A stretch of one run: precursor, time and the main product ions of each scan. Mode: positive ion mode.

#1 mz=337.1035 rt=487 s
83.086;53.1,
97.066;43.8,
107.050;56.3,
107.083;50.0,
108.092;73.5,
111.075;43.8,
114.088;56.3,
114.952;46.9,
131.069;59.4,
132.998;67.2,
141.027;54.7,
149.009;43.8,
149.130;50.0,
153.028;56.3,
153.047;54.7,
164.872;42.2,
178.073;64.1,
186.829;57.8,
192.882;51.6,
218.120;48.5,
223.091;53.1,
231.066;46.9,
243.143;50.0,
244.911;51.6,
249.104;51.6,
258.984;56.3,
263.071;78.2,
267.959;70.3,
277.077;51.6,
277.218;56.3,
284.956;45.3,
303.304;56.3,
304.311;61.0,
315.144;100.0,
329.205;59.4,
335.082;76.6

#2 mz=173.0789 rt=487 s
84.961;6.4,
115.037;10.8,
126.926;13.5,
131.933;23.7,
132.076;3.8,
132.880;11.7,
132.894;9.6,
132.927;12.6,
137.096;8.2,
144.981;5.3,
149.065;7.6,
149.940;15.8,
149.957;12.3,
150.016;46.5,
150.938;11.1,
151.943;7.6,
152.133;13.2,
155.035;8.8,
157.058;11.7,
161.005;7.3,
169.945;7.3,
173.079;100.0

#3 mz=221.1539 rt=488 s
84.962;8.0,
105.073;10.2,
105.970;6.7,
114.022;11.5,
119.086;11.1,
121.067;12.1,
123.044;8.6,
130.071;10.5,
131.002;20.7,
137.061;36.0,
139.923;10.8,
145.099;8.3,
147.079;17.5,
149.008;10.8,
149.090;9.2,
149.194;5.7,
151.079;24.8,
153.143;14.0,
158.983;6.4,
159.033;11.1,
160.986;7.6,
163.074;8.0,
165.093;100.0,
166.095;18.8,
179.000;11.8,
179.116;15.0,
189.045;14.0,
194.163;8.3,
197.058;14.3,
198.047;15.9,
208.142;15.9,
209.080;7.0,
216.968;8.3,
217.121;13.7,
217.965;4.1,
221.156;66.6

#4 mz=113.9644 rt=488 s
81.998;17.7,
86.060;16.9,
90.949;14.4,
91.001;100.0,
92.001;19.8,
99.024;16.9,
100.007;33.7,
108.957;10.3,
113.967;32.5

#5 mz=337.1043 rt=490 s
81.072;12.9,
84.959;15.6,
98.104;17.1,
114.094;13.7,
114.985;12.2,
116.922;10.6,
129.090;11.4,
143.123;17.5,
161.014;13.7,
174.032;9.9,
177.163;11.8,
183.032;12.2,
183.062;12.5,
184.123;11.4,
184.958;14.8,
200.070;12.9,
229.878;9.9,
231.033;10.6,
243.885;11.4,
248.887;12.2,
250.185;10.3,
261.020;14.1,
267.031;11.4,
269.001;15.6,
286.939;9.5,
291.029;20.5,
295.932;14.8,
303.298;10.3,
315.191;11.0,
319.302;13.3,
321.253;13.3,
321.311;10.3,
330.041;14.1,
331.214;24.3,
335.185;12.5,
337.108;100.0

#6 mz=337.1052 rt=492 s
80.947;7.0,
95.085;5.8,
117.069;7.4,
125.021;5.6,
128.108;8.6,
142.092;6.8,
151.101;8.4,
156.148;7.4,
158.028;6.4,
167.058;6.2,
168.993;7.4,
170.158;8.2,
179.065;5.4,
184.170;6.8,
218.864;4.2,
220.951;4.2,
226.216;8.8,
244.935;4.6,
244.978;6.4,
249.184;5.6,
255.984;6.4,
265.102;5.6,
265.241;7.2,
268.264;6.6,
280.902;6.4,
281.043;7.0,
284.104;7.4,
290.890;6.2,
292.890;7.2,
316.120;4.2,
319.303;8.2,
321.319;8.6,
322.333;7.6,
334.857;7.6,
335.183;6.4,
337.108;100.0

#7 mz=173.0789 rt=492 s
81.001;10.4,
90.903;12.5,
99.987;12.2,
108.911;9.0,
114.025;10.2,
127.077;18.5,
131.928;30.4,
132.002;9.3,
133.932;11.9,
134.988;12.8,
140.949;5.1,
143.979;7.5,
149.942;11.9,
150.019;5.7,
155.979;10.4,
167.955;9.3,
173.081;100.0

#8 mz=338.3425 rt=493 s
93.067;60.3,
97.066;54.4,
100.956;60.3,
117.072;54.4,
121.099;44.1,
123.117;33.8,
125.022;42.6,
128.098;54.4,
131.119;73.5,
133.062;36.7,
137.041;45.6,
166.162;52.9,
185.187;44.1,
186.970;70.6,
196.961;35.3,
198.182;75.0,
203.144;58.8,
232.884;44.1,
234.979;44.1,
237.081;41.2,
243.879;36.7,
245.073;57.4,
254.104;44.1,
262.916;57.4,
275.184;35.3,
277.219;51.5,
281.083;55.9,
301.155;54.4,
303.306;76.5,
310.966;67.6,
313.943;77.9,
319.296;41.2,
320.098;67.6,
323.189;51.5,
336.325;51.5,
338.341;100.0

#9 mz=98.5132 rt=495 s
78.000;11.3,
79.018;13.3,
82.996;6.5,
87.005;44.9,
95.956;15.5,
96.010;100.0,
96.098;7.3

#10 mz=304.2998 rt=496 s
91.054;6.9,
99.987;6.0,
112.075;4.9,
123.896;3.7,
141.052;6.0,
165.005;6.0,
169.019;5.8,
170.942;6.5,
171.058;3.4,
203.042;5.5,
205.063;7.1,
212.240;15.5,
213.081;7.8,
220.962;5.6,
233.927;4.4,
240.859;2.5,
247.900;8.3,
248.024;5.5,
248.959;4.2,
257.080;5.3,
260.923;6.7,
263.024;3.7,
264.916;4.6,
277.968;4.8,
284.922;4.2,
292.965;3.5,
293.908;4.9,
299.869;6.9,
302.305;7.2,
304.302;100.0

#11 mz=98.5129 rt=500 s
78.999;10.0,
81.960;9.2,
82.997;11.0,
87.005;86.1,
96.009;100.0,
97.012;17.1

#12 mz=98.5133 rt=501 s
78.001;20.6,
80.973;14.3,
83.000;17.1,
87.003;100.0,
88.006;20.2,
90.947;12.3,
96.009;60.7,
97.009;14.3

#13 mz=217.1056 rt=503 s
97.994;3.7,
115.952;8.6,
121.030;6.0,
124.086;9.6,
125.029;11.6,
133.945;8.3,
134.012;12.0,
134.885;7.0,
135.052;4.0,
151.940;19.9,
151.974;8.6,
161.008;11.3,
165.008;7.0,
167.022;39.2,
176.982;9.3,
177.017;14.3,
185.007;14.6,
193.017;16.3,
193.971;8.0,
194.988;12.3,
200.136;11.6,
203.045;16.6,
215.001;10.0,
217.107;100.0

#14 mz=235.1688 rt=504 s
85.064;5.2,
99.988;4.8,
107.015;7.6,
123.044;7.6,
123.117;4.5,
132.960;8.3,
152.934;6.2,
169.053;5.9,
169.160;6.0,
175.030;4.1,
177.084;5.4,
179.036;7.6,
179.109;15.2,
180.112;7.3,
182.968;6.0,
183.116;5.5,
190.953;6.6,
193.999;2.9,
200.100;7.9,
213.004;9.5,
235.171;100.0

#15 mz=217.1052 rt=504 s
84.961;7.2,
98.988;12.1,
116.995;5.4,
123.083;16.6,
131.000;14.8,
151.942;25.1,
154.944;11.7,
159.117;13.9,
171.005;14.4,
177.008;39.0,
181.100;13.0,
182.090;13.9,
183.112;17.9,
192.999;14.8,
195.018;12.6,
199.067;10.8,
200.985;15.7,
208.942;10.8,
213.968;13.5,
214.034;8.5,
215.127;17.0,
217.103;100.0

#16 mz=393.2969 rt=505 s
95.978;8.7,
99.989;6.6,
109.101;7.0,
111.115;7.2,
115.999;5.1,
124.991;8.0,
135.123;5.3,
163.073;6.2,
183.941;5.9,
184.949;9.7,
187.982;9.7,
195.102;6.2,
208.821;5.3,
260.921;6.8,
272.993;7.0,
281.030;6.4,
283.265;6.2,
283.972;5.7,
287.062;8.0,
288.904;5.1,
302.991;8.1,
305.139;9.5,
316.897;6.4,
327.163;5.9,
329.895;6.2,
330.832;6.4,
335.925;7.4,
342.421;5.5,
353.278;5.9,
363.164;6.1,
364.401;11.2,
366.908;5.5,
367.151;5.9,
372.791;8.7,
391.003;6.1,
393.299;100.0

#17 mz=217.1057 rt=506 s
84.960;14.7,
97.100;17.8,
98.990;21.3,
99.045;21.3,
116.964;5.3,
131.005;12.9,
133.926;32.4,
134.174;14.2,
137.035;21.8,
149.013;17.3,
151.026;15.6,
152.896;19.1,
153.105;23.1,
165.058;18.2,
166.951;14.7,
169.986;8.9,
170.944;13.8,
171.000;14.2,
172.918;15.6,
177.022;19.1,
183.942;16.0,
192.995;9.8,
194.989;13.3,
195.013;17.8,
202.024;11.6,
212.950;13.3,
217.107;100.0

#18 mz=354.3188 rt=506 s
75.028;36.9,
89.043;15.7,
101.043;16.6,
123.044;34.6,
147.084;21.7,
148.096;24.4,
150.975;30.9,
151.003;14.3,
163.028;19.4,
164.071;15.2,
165.091;16.6,
169.019;16.1,
170.035;14.7,
176.155;14.3,
195.066;17.5,
198.065;16.6,
243.909;14.3,
260.018;14.7,
276.885;14.3,
282.059;15.7,
283.040;23.0,
293.076;16.1,
293.169;19.8,
294.118;17.5,
295.269;20.3,
299.195;18.9,
305.053;21.2,
313.283;36.9,
314.187;15.7,
314.221;17.1,
314.297;25.3,
331.253;17.1,
331.305;100.0,
332.294;25.3,
332.328;30.9,
349.311;32.3

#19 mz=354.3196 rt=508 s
77.007;16.0,
86.106;16.9,
89.057;16.0,
90.054;12.7,
93.036;31.2,
97.102;13.5,
99.061;12.7,
109.103;15.6,
118.947;13.5,
121.103;12.7,
123.039;17.3,
123.082;15.6,
129.074;12.2,
141.018;24.5,
147.085;13.5,
149.013;14.8,
155.046;14.3,
156.939;17.3,
171.085;13.5,
187.150;13.9,
195.123;20.7,
204.860;12.7,
208.021;13.1,
217.039;16.5,
225.143;14.3,
235.128;13.9,
260.014;12.2,
275.233;13.9,
282.063;24.0,
294.147;14.3,
295.289;14.3,
313.277;21.9,
331.305;100.0,
332.302;38.4,
349.309;13.1,
354.315;56.5

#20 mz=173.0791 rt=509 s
84.960;7.0,
90.905;25.0,
101.940;11.6,
116.001;12.0,
117.040;5.3,
128.003;12.0,
128.142;11.3,
131.932;52.4,
132.009;12.7,
133.007;13.4,
133.928;19.7,
148.954;8.5,
149.943;36.3,
150.011;14.4,
167.951;14.4,
173.080;100.0

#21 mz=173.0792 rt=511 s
84.962;22.1,
88.015;13.9,
92.904;9.6,
97.065;8.3,
108.920;8.9,
110.915;13.2,
114.952;7.6,
128.019;14.9,
131.928;58.7,
132.935;13.9,
132.983;12.5,
133.928;30.7,
149.940;41.6,
150.015;16.5,
150.900;13.9,
151.942;12.9,
155.968;6.9,
159.009;14.9,
163.974;10.2,
167.931;5.9,
167.956;19.8,
173.081;100.0

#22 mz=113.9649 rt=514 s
82.001;25.7,
89.999;14.0,
90.950;11.7,
91.003;100.0,
91.997;27.6,
100.008;12.8,
100.029;13.2,
102.013;14.8,
103.011;16.0,
105.933;7.0,
108.010;15.6,
108.034;20.6,
110.983;13.2,
113.964;52.1

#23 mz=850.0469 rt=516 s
137.063;4.3,
138.099;4.4,
173.994;4.6,
175.988;5.9,
193.092;4.9,
228.876;4.8,
228.908;6.0,
236.960;6.1,
243.944;4.5,
245.941;14.5,
248.916;5.1,
252.904;4.9,
271.143;6.3,
299.930;9.8,
319.931;5.4,
328.958;4.3,
355.959;4.6,
359.953;6.5,
367.270;4.6,
370.970;6.0,
393.313;5.1,
411.939;5.0,
450.508;5.3,
451.962;4.6,
474.810;4.4,
505.803;4.9,
542.953;5.0,
551.981;5.0,
638.101;4.4,
675.982;8.9,
682.962;4.5,
693.581;5.3,
694.008;7.5,
808.003;100.0,
809.007;24.9,
850.056;6.1

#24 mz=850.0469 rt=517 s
149.949;4.2,
200.249;4.5,
215.969;4.2,
216.958;6.3,
227.003;4.2,
236.977;4.3,
259.009;6.6,
259.092;4.5,
259.912;7.3,
274.986;6.0,
299.927;6.7,
352.903;4.3,
360.929;5.0,
390.154;6.2,
448.957;7.7,
455.707;4.6,
469.040;5.2,
471.952;4.3,
493.888;4.3,
531.023;5.2,
563.968;7.3,
564.937;5.5,
600.639;4.7,
675.979;6.2,
694.216;5.7,
768.120;6.2,
772.706;4.7,
782.863;4.3,
792.917;4.5,
807.771;7.3,
807.925;7.6,
808.000;100.0,
808.997;19.0,
824.432;4.6,
847.536;5.2,
850.056;17.1

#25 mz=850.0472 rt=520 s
147.075;4.6,
181.085;4.3,
184.074;8.6,
192.949;4.9,
212.913;15.2,
227.919;4.4,
233.981;3.9,
243.939;4.4,
245.938;4.8,
247.939;5.8,
248.922;5.3,
279.351;3.8,
284.945;4.2,
292.920;5.5,
300.923;3.8,
345.201;3.8,
386.971;3.7,
390.865;4.6,
451.805;4.4,
460.056;3.7,
471.968;3.8,
472.958;3.7,
543.955;6.5,
578.803;3.8,
637.002;3.8,
647.466;3.7,
675.972;7.0,
693.976;6.0,
752.768;5.7,
764.154;4.7,
775.441;4.1,
807.042;4.4,
808.002;100.0,
809.003;31.3,
833.118;3.9,
850.044;20.0

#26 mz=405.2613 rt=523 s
77.007;6.4,
95.016;9.2,
131.005;7.4,
132.987;5.9,
149.059;7.2,
191.000;9.9,
197.064;7.9,
198.056;9.2,
201.080;11.4,
227.875;8.4,
230.953;7.4,
235.118;7.7,
235.895;8.2,
241.153;6.7,
255.101;8.2,
256.000;6.9,
261.058;14.4,
261.142;10.2,
264.811;7.9,
270.895;8.2,
274.048;6.4,
287.180;12.1,
292.132;8.7,
307.962;9.2,
320.994;7.2,
326.995;8.2,
327.146;8.7,
329.007;9.9,
334.050;8.7,
336.138;7.2,
359.240;6.2,
361.143;6.2,
379.408;13.4,
382.000;7.4,
394.293;7.2,
405.266;100.0

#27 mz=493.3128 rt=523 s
84.966;15.3,
124.990;7.9,
137.095;9.6,
163.008;12.2,
173.992;13.6,
175.998;9.4,
180.990;8.5,
251.130;7.6,
253.098;7.9,
259.166;9.9,
262.179;8.5,
269.066;9.4,
292.062;9.9,
310.821;8.2,
312.190;9.9,
312.910;9.1,
330.868;11.6,
332.869;9.6,
340.003;9.9,
346.056;9.9,
359.990;9.4,
379.094;8.2,
385.161;7.6,
390.823;8.5,
396.031;9.4,
398.889;9.6,
399.283;7.9,
407.100;9.6,
408.827;7.9,
411.862;12.2,
414.915;9.6,
437.009;9.9,
450.509;15.0,
469.163;8.8,
491.224;9.6,
493.313;100.0

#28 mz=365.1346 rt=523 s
84.959;9.9,
113.060;20.7,
123.040;16.3,
140.993;27.1,
149.074;18.7,
157.021;12.8,
194.948;11.3,
197.026;16.3,
207.052;14.8,
212.944;14.8,
219.033;17.2,
219.179;19.7,
221.089;16.3,
221.190;16.3,
222.997;15.8,
237.105;15.8,
245.070;11.8,
250.932;11.3,
252.875;8.4,
281.150;12.8,
284.194;15.8,
291.168;16.3,
301.058;22.2,
309.049;19.2,
315.124;14.8,
324.905;12.3,
342.967;11.3,
343.142;12.8,
363.090;14.8,
365.138;100.0

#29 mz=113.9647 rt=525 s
81.012;4.5,
90.950;18.3,
91.000;15.7,
91.945;4.9,
98.035;9.4,
98.060;10.1,
100.013;15.7,
101.007;18.7,
108.956;13.5,
113.967;100.0

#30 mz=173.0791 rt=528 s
83.931;10.0,
90.907;15.1,
92.903;9.1,
99.000;12.5,
108.965;8.5,
115.964;9.7,
116.004;10.7,
124.994;7.8,
125.964;14.1,
131.932;37.6,
131.995;9.7,
133.924;11.9,
137.097;6.9,
148.972;8.5,
149.942;43.9,
151.952;12.9,
155.093;10.7,
155.941;15.1,
173.078;100.0

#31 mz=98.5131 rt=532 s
77.999;15.3,
79.021;13.6,
80.939;9.5,
87.005;100.0,
87.932;5.8,
88.005;16.7,
95.012;11.9,
96.010;85.7,
97.011;36.7

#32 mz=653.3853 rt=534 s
113.000;8.9,
123.039;12.3,
124.965;11.2,
184.072;13.8,
195.020;13.4,
202.122;19.7,
223.089;12.3,
224.052;11.5,
247.097;9.7,
260.968;10.0,
264.272;11.5,
264.997;8.9,
277.001;9.7,
277.213;12.3,
279.047;11.5,
285.068;17.1,
321.246;10.0,
325.132;9.3,
327.214;8.9,
345.240;19.7,
345.912;9.3,
371.251;11.9,
419.173;8.9,
439.991;13.4,
462.334;13.8,
486.813;11.9,
492.900;8.9,
528.865;8.9,
547.962;18.6,
571.599;11.9,
573.302;9.7,
573.554;14.5,
616.191;9.3,
620.944;16.4,
650.430;18.2,
653.387;100.0

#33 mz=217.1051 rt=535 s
116.964;7.5,
130.998;11.8,
133.931;8.8,
134.011;11.8,
149.016;19.3,
151.939;20.3,
169.991;12.1,
170.988;10.5,
174.097;8.2,
189.044;5.2,
195.020;8.5,
201.185;10.8,
202.091;11.1,
205.979;10.1,
210.013;14.4,
215.108;16.3,
217.107;100.0

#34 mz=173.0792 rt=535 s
90.909;9.5,
108.916;17.5,
112.062;8.0,
112.989;8.0,
131.928;24.4,
138.899;6.3,
141.026;12.6,
148.950;12.4,
149.943;24.7,
150.013;15.8,
153.961;8.3,
156.065;10.6,
166.972;6.9,
167.949;10.3,
167.969;5.5,
173.079;100.0

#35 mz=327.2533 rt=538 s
78.008;10.4,
80.949;8.4,
108.031;8.1,
109.102;15.0,
115.960;7.4,
123.120;9.4,
130.994;7.9,
139.029;12.0,
153.091;7.9,
154.943;8.6,
156.893;14.5,
157.020;10.2,
157.100;7.4,
163.072;7.4,
169.015;9.4,
173.993;10.7,
183.014;12.0,
185.027;9.7,
192.181;13.5,
197.081;6.6,
204.796;8.1,
234.999;10.9,
246.999;6.9,
250.998;7.1,
259.202;5.9,
266.175;6.4,
270.244;6.1,
275.198;10.7,
284.928;5.9,
285.275;5.3,
291.025;4.8,
297.857;12.2,
298.153;7.4,
303.077;5.6,
310.311;5.6,
327.251;100.0

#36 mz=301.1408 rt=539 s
80.949;9.4,
83.051;8.0,
95.085;8.0,
117.058;7.3,
123.116;7.5,
125.059;8.0,
125.093;8.0,
127.036;8.5,
131.930;10.4,
139.112;5.8,
145.049;13.1,
150.135;9.7,
163.149;6.3,
171.029;9.7,
181.099;9.7,
183.053;9.0,
187.046;6.1,
187.070;13.6,
193.033;10.2,
202.876;8.7,
211.202;7.0,
220.865;6.1,
230.897;11.4,
253.038;7.3,
255.029;6.1,
265.265;7.0,
269.138;8.2,
276.850;7.7,
278.055;7.5,
279.038;6.8,
283.024;5.8,
283.055;6.5,
290.091;10.2,
299.034;7.0,
299.358;6.3,
301.144;100.0

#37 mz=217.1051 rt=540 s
77.004;10.5,
130.995;5.1,
133.925;8.1,
135.929;20.6,
140.083;5.6,
146.956;6.1,
149.011;10.8,
151.921;8.1,
151.941;8.1,
151.975;8.6,
153.976;3.7,
169.990;7.4,
174.953;6.6,
176.951;9.6,
176.973;7.8,
179.986;10.8,
193.005;9.1,
195.024;5.6,
199.068;10.3,
203.970;4.7,
217.105;100.0

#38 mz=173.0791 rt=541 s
89.905;6.2,
90.904;18.5,
114.938;9.1,
128.016;10.5,
130.934;6.7,
131.001;12.4,
131.911;12.9,
131.931;51.4,
132.933;13.7,
133.929;15.3,
137.969;10.8,
139.114;14.2,
148.979;8.9,
149.942;22.3,
150.012;4.3,
151.946;8.6,
173.078;100.0

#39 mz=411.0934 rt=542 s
80.951;2.5,
100.041;2.5,
113.063;2.4,
115.035;2.8,
125.139;3.6,
136.061;2.2,
141.047;2.5,
187.030;2.2,
220.906;3.3,
221.899;2.7,
221.983;4.4,
226.932;3.5,
237.208;2.5,
246.998;2.2,
250.895;3.1,
253.148;3.1,
256.933;2.2,
266.087;2.8,
267.032;3.4,
304.991;3.9,
313.207;3.2,
316.819;3.3,
324.973;2.3,
331.215;3.4,
333.943;3.4,
334.156;2.4,
334.893;3.2,
341.123;2.5,
341.244;2.5,
355.298;3.0,
363.160;2.5,
373.132;2.2,
374.307;2.5,
393.167;2.6,
401.900;2.4,
411.092;100.0

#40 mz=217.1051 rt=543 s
95.087;8.4,
100.991;5.5,
149.014;11.6,
150.974;5.0,
150.998;5.5,
151.967;8.2,
154.930;7.3,
167.017;11.2,
174.940;6.6,
174.958;7.3,
174.992;5.9,
176.949;6.6,
176.977;8.9,
177.011;13.9,
191.057;4.8,
194.949;9.8,
195.013;5.5,
196.862;4.3,
196.981;8.0,
198.000;7.3,
198.857;6.6,
209.007;11.6,
213.949;5.7,
217.104;100.0

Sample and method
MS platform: maXis 4G
Run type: blank
Data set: Nobel twin study blood plasma
